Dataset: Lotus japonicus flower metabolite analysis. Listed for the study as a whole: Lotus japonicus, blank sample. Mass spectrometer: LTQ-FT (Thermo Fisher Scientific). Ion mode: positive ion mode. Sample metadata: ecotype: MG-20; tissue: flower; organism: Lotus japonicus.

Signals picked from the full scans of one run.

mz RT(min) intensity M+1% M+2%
883.211 26.23 5.8e3 - -
579.170 26.24 6.1e3 - -
449.108 26.26 3.5e3 - -
285.210 26.27 4.7e3 - -
324.207 26.28 1.8e3 - -
282.155 26.29 5.2e3 - -
743.206 26.29 3.8e3 - -
266.228 26.29 1.5e3 - -
489.101 26.31 3.6e3 - -
467.119 26.31 7.0e3 - -
484.146 26.33 1.2e4 22 -
283.175 26.36 3.0e3 - -
305.066 26.36 2.9e3 - -
536.198 26.37 5.4e3 - -
406.207 26.40 1.3e4 - -
392.288 26.40 2.0e3 - -
614.181 26.42 3.2e3 - -
285.211 26.43 6.0e3 - -
428.249 26.45 3.0e3 - -
436.343 26.45 2.6e3 - -
411.223 26.46 8.8e3 - -
787.172 26.47 6.0e3 - -
391.172 26.49 1.0e4 - -
721.269 26.49 8.8e3 - -
691.222 26.49 6.7e3 - -
729.169 26.49 6.5e3 - -
365.087 26.49 5.7e3 - -
786.170 26.50 1.8e4 - -
713.204 26.50 1.5e4 39 -
391.285 26.50 8.4e3 - -
349.184 26.50 2.8e3 - -
710.255 26.53 3.4e3 - -
540.194 26.53 3.3e3 - -
482.087 26.53 2.7e3 - -
779.313 26.56 3.0e3 - -
392.288 26.56 2.1e3 - -
579.173 26.57 2.2e3 - -
439.158 26.60 7.5e3 - -
649.139 26.60 4.2e3 - -
389.218 26.60 2.0e3 - -
399.165 26.62 7.8e3 - -
294.259 26.62 2.2e3 - -
283.176 26.64 5.5e3 - -
386.090 26.71 1.1e4 - -
271.189 26.72 1.3e4 - -
327.202 26.74 4.0e3 - -
324.208 26.74 1.9e3 - -
240.180 26.75 9.4e3 - -
577.156 26.75 1.8e3 - -
579.172 26.77 2.3e3 - -
789.181 26.78 3.4e3 - -
406.183 26.80 3.7e3 - -
434.215 26.80 3.1e3 - -
305.157 26.81 8.5e3 - -
546.256 26.82 7.1e3 - -
544.309 26.82 6.8e3 - -
405.096 26.82 3.6e3 - -
611.235 26.84 1.1e4 - -
309.202 26.84 9.0e3 - -
414.687 26.84 7.5e3 - -
613.178 26.85 1.7e4 - -
786.169 26.85 1.2e4 - -
513.219 26.85 9.2e3 - -
530.246 26.85 4.2e3 - -
348.097 26.87 3.5e3 - -
282.174 26.88 8.0e3 - -
657.168 26.89 4.9e3 - -
579.151 26.91 9.3e3 - -
406.208 26.92 1.6e4 28 -
602.129 26.95 1.0e4 - -
283.175 26.96 1.1e4 - -
580.154 26.98 3.0e3 - -
597.167 26.98 2.8e3 - -
597.183 27.00 1.6e4 29 -
436.343 27.00 1.9e3 - -
373.264 27.01 4.2e3 - -
282.155 27.01 5.0e3 - -
327.202 27.03 2.8e3 - -
384.223 27.08 1.3e4 - -
367.197 27.08 3.9e3 - -
294.259 27.08 2.6e3 - -
322.295 27.08 2.4e3 - -
614.181 27.09 6.4e3 - -
617.149 27.09 4.0e3 - -
240.181 27.11 1.7e4 - -
635.155 27.14 5.5e3 - -
294.259 27.17 2.3e3 - -
250.208 27.20 1.3e4 - -
411.163 27.20 3.0e3 - -
324.206 27.23 8.6e3 - -
597.168 27.23 7.8e3 - -
380.192 27.25 5.2e3 - -
366.158 27.26 7.3e3 - -
476.177 27.26 1.5e4 19 -
286.126 27.26 1.3e4 - -
549.264 27.26 6.0e3 - -
527.282 27.26 4.8e3 - -
365.156 27.28 1.3e4 - -
407.168 27.28 1.7e3 - -
617.149 27.29 5.1e3 - -
